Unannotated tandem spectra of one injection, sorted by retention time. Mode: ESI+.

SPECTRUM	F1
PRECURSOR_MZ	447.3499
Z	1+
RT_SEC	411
mz	norm. int.
447.346	98
439.739	71
431.506	1000
430.529	690
429.457	162
403.358	21
402.434	52
401.350	31
348.714	95
308.150	49
307.107	33
290.154	185
289.060	146
210.108	151
209.067	191
193.095	25
192.118	65
191.135	42
148.062	94
142.095	104
141.101	170
132.091	32
131.030	380
130.030	27
129.020	317
85.068	53

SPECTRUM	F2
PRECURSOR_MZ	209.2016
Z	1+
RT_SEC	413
mz	norm. int.
192.188	60
191.125	1000
182.178	278
181.145	22
177.172	24
173.189	37
167.116	275
165.154	27
163.170	55
153.178	62
151.069	87
149.094	223
135.151	77
123.129	37
121.164	41
109.136	28

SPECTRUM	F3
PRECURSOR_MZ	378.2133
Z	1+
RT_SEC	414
mz	norm. int.
360.284	506
327.884	373
311.039	356
262.046	768
163.839	361
161.015	418
123.081	516
113.059	379
99.044	1000
97.065	614

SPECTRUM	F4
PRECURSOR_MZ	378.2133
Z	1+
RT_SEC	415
mz	norm. int.
378.215	1000
361.245	335
360.199	636
346.288	55
342.224	90
337.169	51
334.204	37
332.181	46
320.175	48
318.989	49
318.150	47
315.101	38
290.258	34
251.216	31
248.222	87
227.127	33
222.228	32
196.069	66
195.202	40
155.103	57
141.105	60
125.009	46
123.110	73
115.064	93
113.101	70
111.079	66
99.058	117
97.060	37

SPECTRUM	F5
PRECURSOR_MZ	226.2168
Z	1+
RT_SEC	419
mz	norm. int.
209.175	317
208.181	736
198.238	28
193.080	26
191.246	177
190.242	73
185.094	50
180.185	158
169.210	68
168.219	226
167.203	818
166.208	502
156.164	35
150.173	162
143.024	47
140.170	57
125.064	68
124.139	42
123.148	226
100.106	1000
98.119	27
72.075	115

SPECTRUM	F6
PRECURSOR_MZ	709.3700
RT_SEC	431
mz	norm. int.
700.317	101
695.992	124
692.465	415
691.328	1000
679.189	74
677.624	75
673.225	156
667.373	76
666.507	140
665.438	321
653.118	81
651.982	83
651.256	526
649.399	625
648.527	142
624.235	107
623.243	73
621.475	130
619.386	104
579.372	181
559.376	100
521.295	74
481.218	260
463.312	85
452.952	65
408.977	79
371.337	66
349.221	84

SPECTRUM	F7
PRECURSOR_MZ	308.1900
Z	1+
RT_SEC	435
mz	norm. int.
291.077	54
290.176	308
285.221	209
276.221	20
272.314	47
267.151	1000
266.146	27
250.090	23
248.232	22
218.202	468
194.238	22
176.066	580
171.119	424
168.183	125
154.201	26
144.151	32
129.059	296

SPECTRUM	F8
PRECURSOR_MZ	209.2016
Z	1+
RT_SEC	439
mz	norm. int.
191.173	1000
182.186	414
177.226	28
173.181	41
168.203	22
167.168	293
165.172	22
153.037	96
152.151	118
151.185	74
149.102	361
139.095	236
137.168	21
135.016	38
121.141	37
113.127	86
100.121	121

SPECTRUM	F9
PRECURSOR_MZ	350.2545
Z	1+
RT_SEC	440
mz	norm. int.
350.257	280
333.212	47
332.214	79
315.207	20
218.117	911
171.092	1000
144.102	49
143.163	60
115.101	34

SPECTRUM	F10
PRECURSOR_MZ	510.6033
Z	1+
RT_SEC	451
mz	norm. int.
211.134	29
210.129	744
209.123	32
193.102	362
192.118	22
192.096	1000
191.090	413
164.123	321
163.117	504
162.111	96
150.086	26
134.091	45
133.084	55

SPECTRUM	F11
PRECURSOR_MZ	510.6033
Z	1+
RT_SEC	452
mz	norm. int.
493.321	82
492.555	564
490.597	33
464.565	380
211.065	61
210.100	1000
209.203	47
193.071	128
192.078	343
191.058	193
164.180	25
163.080	124
162.047	44
150.079	22

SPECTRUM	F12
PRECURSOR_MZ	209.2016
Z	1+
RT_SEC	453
mz	norm. int.
192.101	184
191.112	1000
182.183	489
181.196	43
177.087	22
173.137	24
167.073	391
163.150	129
153.135	125
152.130	172
151.130	55
149.090	355
139.158	192
137.145	39
135.170	75
133.117	24
113.025	79
100.081	83
68.980	24

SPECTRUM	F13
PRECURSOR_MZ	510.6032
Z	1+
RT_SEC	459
mz	norm. int.
255.233	32
211.134	26
210.129	723
209.123	33
193.102	359
192.119	21
192.096	1000
191.090	428
164.124	311
163.117	497
162.111	92
150.086	29
134.091	46
133.084	58

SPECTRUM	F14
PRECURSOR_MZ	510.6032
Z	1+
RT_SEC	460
mz	norm. int.
493.433	162
492.654	629
491.657	378
211.121	63
210.106	1000
209.213	51
193.095	141
192.091	360
191.105	159
164.118	32
163.139	114
162.187	32
150.108	23

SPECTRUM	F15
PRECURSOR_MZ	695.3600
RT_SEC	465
mz	norm. int.
688.301	104
687.484	345
686.583	608
679.616	45
678.500	53
677.354	71
660.261	48
659.284	245
658.150	49
657.440	33
656.600	84
639.321	30
638.284	157
637.297	1000
635.396	29
582.308	20
443.142	30
442.071	21

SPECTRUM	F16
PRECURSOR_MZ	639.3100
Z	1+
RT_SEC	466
mz	norm. int.
639.314	151
583.250	1000
582.248	264
527.188	284
526.185	158
525.182	22
471.125	28
470.124	21
395.093	71
394.091	86
393.088	47
339.029	22
338.028	31
337.025	33

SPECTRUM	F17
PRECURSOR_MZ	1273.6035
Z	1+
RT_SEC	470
mz	norm. int.
1175.491	23
1135.046	29
1065.086	28
900.497	24
853.725	29
775.668	26
711.740	25
637.307	217
591.074	27
588.781	25
581.244	1000
525.179	307
513.408	26
469.115	32
422.993	24
406.168	25
393.088	86
377.793	28
337.028	42
301.035	25
263.234	24
239.827	25
175.914	26
171.000	23
145.058	21

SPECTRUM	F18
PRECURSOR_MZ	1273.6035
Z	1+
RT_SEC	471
mz	norm. int.
637.278	1000
581.215	353
525.137	113

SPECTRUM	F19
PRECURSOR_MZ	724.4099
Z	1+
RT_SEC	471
mz	norm. int.
707.671	230
706.660	1000
705.290	98
692.881	87
691.403	120
666.324	222
664.317	210
657.298	102
653.873	105
650.441	130
638.349	592
637.344	350
625.344	150
610.076	100
594.439	186
563.385	88
555.441	149
541.441	88
491.981	100
482.268	131
467.930	161
454.258	101
425.395	105
406.457	136
404.266	123
353.131	91
299.133	122
221.260	89

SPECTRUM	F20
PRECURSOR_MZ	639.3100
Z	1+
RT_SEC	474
mz	norm. int.
639.313	148
583.250	1000
582.247	239
527.187	299
526.184	151
471.123	25
470.121	25
395.092	72
394.090	79
393.087	43
338.027	29
337.024	28

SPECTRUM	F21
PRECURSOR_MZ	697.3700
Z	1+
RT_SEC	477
mz	norm. int.
688.579	126
679.378	22
660.373	85
659.288	258
638.377	79
637.298	1000

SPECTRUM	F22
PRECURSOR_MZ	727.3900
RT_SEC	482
mz	norm. int.
727.386	200
670.337	295
669.333	1000
614.274	106
613.270	460
557.208	57
369.183	146

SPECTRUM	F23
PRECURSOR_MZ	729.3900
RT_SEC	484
mz	norm. int.
729.398	132
671.339	571
670.336	1000
669.333	148
615.277	210
614.274	366
613.268	98
577.579	23
558.213	67
371.187	48
370.188	98
369.183	87
331.877	22
303.742	22
303.061	20
286.753	22
116.867	20

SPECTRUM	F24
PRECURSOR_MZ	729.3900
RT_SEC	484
mz	norm. int.
729.384	27
671.311	203
670.365	1000
669.489	198

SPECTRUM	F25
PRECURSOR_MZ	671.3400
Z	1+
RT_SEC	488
mz	norm. int.
671.339	448
615.277	802
614.274	1000
613.269	120
559.214	368
558.211	576
557.208	143
502.149	38
384.202	29
383.199	20
371.189	355
370.187	935
369.184	670
354.191	23
340.176	24
315.126	77
314.124	258
313.121	268
284.113	96
283.110	113
246.098	52
245.094	85
227.047	34
189.031	40
182.030	65
181.027	264

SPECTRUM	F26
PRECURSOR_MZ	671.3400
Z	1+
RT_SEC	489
mz	norm. int.
615.239	414
614.438	1000
613.692	234
559.281	27
558.216	48
370.191	50
369.220	40

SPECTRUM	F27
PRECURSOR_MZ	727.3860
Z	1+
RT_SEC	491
mz	norm. int.
720.147	40
693.920	41
669.333	1000
624.511	40
613.271	627
596.059	41
557.209	151
522.925	41
445.539	37
369.184	301
273.020	40
247.729	41
195.150	40
159.946	42
150.953	41
141.879	38
106.088	41
101.983	43

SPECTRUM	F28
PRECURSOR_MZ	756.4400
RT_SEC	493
mz	norm. int.
756.435	68
748.208	117
747.313	302
739.115	61
669.310	1000
635.318	31

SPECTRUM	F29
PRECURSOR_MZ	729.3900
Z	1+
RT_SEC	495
mz	norm. int.
711.232	21
671.393	461
670.405	1000
669.405	161

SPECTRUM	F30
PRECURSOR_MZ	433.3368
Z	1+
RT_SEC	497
mz	norm. int.
415.329	35
414.321	26
373.316	231
372.310	57
223.139	608
206.112	958
205.106	1000
204.099	56
192.096	42
191.112	82
190.106	39
164.101	44
163.117	653
163.095	37
162.111	191
136.106	41
134.091	37
133.109	32
133.084	30

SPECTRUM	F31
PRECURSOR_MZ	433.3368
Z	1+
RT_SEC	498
mz	norm. int.
415.348	164
414.354	91
401.292	617
400.318	219
373.298	143
372.360	50
223.147	1000
206.098	118
205.139	144

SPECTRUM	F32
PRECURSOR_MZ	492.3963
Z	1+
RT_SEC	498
mz	norm. int.
484.301	113
475.320	639
474.350	903
473.410	531
462.685	95
457.334	163
450.300	125
447.296	621
436.173	135
434.309	1000
433.300	287
432.407	367
431.137	119
417.228	84
407.195	123
403.359	168
399.144	82
391.370	80
378.086	79
373.202	94
327.208	79
305.919	68
275.166	91
259.077	108
250.973	79
246.209	89
169.185	82
149.162	137

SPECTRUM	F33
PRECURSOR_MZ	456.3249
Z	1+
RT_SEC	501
mz	norm. int.
439.248	1000
438.338	891
396.241	580
371.107	525

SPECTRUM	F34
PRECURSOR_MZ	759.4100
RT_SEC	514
mz	norm. int.
701.360	386
645.294	26
401.210	1000
371.197	50
301.155	23
284.267	28
283.264	99
245.094	138
241.063	75
184.072	21

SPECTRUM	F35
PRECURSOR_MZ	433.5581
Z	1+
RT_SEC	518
mz	norm. int.
133.083	1000
114.066	42

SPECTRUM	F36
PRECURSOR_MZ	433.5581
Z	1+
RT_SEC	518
mz	norm. int.
416.379	29
415.500	156
223.220	23
134.064	21
133.070	1000
114.032	58

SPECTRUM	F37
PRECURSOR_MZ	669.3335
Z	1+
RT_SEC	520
mz	norm. int.
669.334	409
613.271	952
557.208	557
501.146	39
383.200	34
369.184	1000
353.189	28
339.173	29
313.121	322
283.110	121
245.095	75
227.048	34
189.032	29
181.027	185

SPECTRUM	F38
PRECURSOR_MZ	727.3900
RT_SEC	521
mz	norm. int.
671.275	304
670.335	120
669.332	1000
614.262	88
613.270	743
557.218	82
541.365	70
486.826	93
427.189	794
409.015	65
371.133	141
369.182	137
350.151	98
239.034	92
204.184	69
184.073	163
153.134	64
133.096	58
133.090	56
128.955	81
99.932	74

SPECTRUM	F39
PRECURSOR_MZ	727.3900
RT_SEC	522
mz	norm. int.
722.304	35
718.317	36
710.525	174
709.343	299
697.481	52
695.197	50
691.295	72
683.446	128
682.643	52
671.403	364
669.296	1000
667.446	230
665.431	37
653.349	62
645.243	80
642.305	68
639.387	54
613.306	48
597.334	46
567.487	43
565.364	36
537.302	38
467.262	39
427.140	138
381.242	41
371.138	53
365.092	36
293.315	35

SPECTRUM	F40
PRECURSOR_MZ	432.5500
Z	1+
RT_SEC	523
mz	norm. int.
415.220	1000
414.256	193
400.400	34
397.240	122
396.158	89
387.468	47
386.806	48
376.244	34
375.289	41
374.333	37
373.335	61
372.319	73
369.364	31
355.272	33
340.256	30
327.271	31
320.967	97
319.927	37
318.799	85
317.361	25
302.211	27
301.334	46
261.048	27
211.104	25
133.014	916
132.098	33
123.045	30
114.047	46

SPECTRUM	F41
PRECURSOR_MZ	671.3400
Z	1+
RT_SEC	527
mz	norm. int.
671.339	540
615.276	1000
614.274	745
613.268	71
575.350	29
559.214	444
558.211	485
557.207	111
502.149	32
384.202	28
371.189	443
370.187	896
369.184	595
363.174	61
315.126	91
314.124	223
313.121	225
285.116	29
284.113	76
283.110	91
246.098	49
245.094	82
227.048	31
197.058	24
189.032	33
183.031	32
182.030	58
181.026	247

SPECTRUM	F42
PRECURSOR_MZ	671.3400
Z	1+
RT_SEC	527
mz	norm. int.
639.309	48
621.309	23
615.226	737
614.369	1000
613.516	156
593.340	85
575.406	42
559.223	39
558.242	56
371.206	24
370.185	61
369.223	47

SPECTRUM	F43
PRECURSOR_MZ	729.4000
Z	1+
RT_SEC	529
mz	norm. int.
711.562	43
671.432	1000
670.504	229
669.389	125
614.410	25

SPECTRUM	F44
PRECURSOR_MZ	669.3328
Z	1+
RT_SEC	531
mz	norm. int.
669.334	389
613.271	901
557.208	551
501.145	47
383.200	36
369.184	1000
353.190	25
339.173	29
313.121	328
297.126	20
283.110	118
245.095	74
227.048	32
189.032	38
181.027	183

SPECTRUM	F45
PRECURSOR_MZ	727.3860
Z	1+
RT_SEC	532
mz	norm. int.
718.711	391
713.263	64
710.282	196
709.243	243
691.213	147
683.575	130
680.675	58
669.392	1000
667.381	450
651.539	109
646.239	64
643.070	62
597.390	105
576.334	86
563.216	72
523.258	92
519.337	134
513.469	216
508.436	62
465.353	73
459.215	72
439.294	88
436.447	54
395.324	101
378.081	58
363.071	112
323.385	84
184.109	55

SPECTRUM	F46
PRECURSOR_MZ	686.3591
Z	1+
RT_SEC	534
mz	norm. int.
669.441	1000
668.578	243
667.654	118
651.344	88
650.369	46
643.232	60
642.581	65
630.251	75
628.308	108
627.428	139
626.185	134
625.348	53
610.304	47
605.179	53
602.053	89
601.216	185
596.396	43
586.137	50
544.186	36
537.026	39
497.406	37
496.353	92
477.275	52
459.249	37
431.148	154
429.406	79
311.307	42
243.185	36

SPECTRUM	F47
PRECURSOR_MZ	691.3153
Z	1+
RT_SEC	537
mz	norm. int.
682.445	263
674.455	438
673.464	1000
672.670	334
655.246	169
648.291	132
647.212	300
634.855	177
633.386	742
632.305	113
631.283	870
628.702	122
617.373	146
607.219	225
606.276	170
603.397	162
589.364	146
561.315	161
551.157	115
541.145	187
527.402	116
435.338	160
413.043	137
407.234	113
401.182	121
391.011	117
387.104	116
184.098	227

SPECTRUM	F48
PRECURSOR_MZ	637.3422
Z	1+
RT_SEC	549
mz	norm. int.
637.345	985
581.285	946
525.223	245
525.159	41
393.088	37
353.189	1000
297.126	119
241.063	75
239.084	21
229.100	24
165.032	140

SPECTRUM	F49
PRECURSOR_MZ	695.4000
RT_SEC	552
mz	norm. int.
695.396	607
637.343	1000
581.280	137
353.189	30

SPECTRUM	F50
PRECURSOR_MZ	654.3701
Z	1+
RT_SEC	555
mz	norm. int.
646.213	39
645.452	41
638.322	23
637.372	1000
636.409	157
622.432	36
619.265	29
618.207	61
611.405	20
610.400	23
599.263	83
598.223	71
597.169	53
596.293	80
595.281	61
594.326	52
581.069	25
580.118	36
572.384	29
570.059	51
569.266	99
566.407	28
538.557	43
399.045	21
354.129	25
310.348	24
184.082	27

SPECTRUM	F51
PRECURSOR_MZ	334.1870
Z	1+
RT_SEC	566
mz	norm. int.
317.205	1000
316.190	461
299.135	378
276.131	60
275.053	66
274.064	108
271.173	123
267.018	62
257.218	100
249.069	61
246.263	62
241.028	67
171.085	372
169.085	403
167.164	193
157.077	184
149.160	186
141.137	195
139.080	154
131.104	183
123.125	129
115.086	232
113.123	265
111.097	125
109.083	378
101.115	426
99.115	206
97.105	428

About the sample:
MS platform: LTQ Velos ETD
This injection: method: lipidomics LC-MS/MS positive mode; run type: pooled QC
Study: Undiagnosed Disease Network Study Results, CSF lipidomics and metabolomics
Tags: metabolomics, lipidomics, rare disease, undiagnosed diseases, cerebrospinal fluid
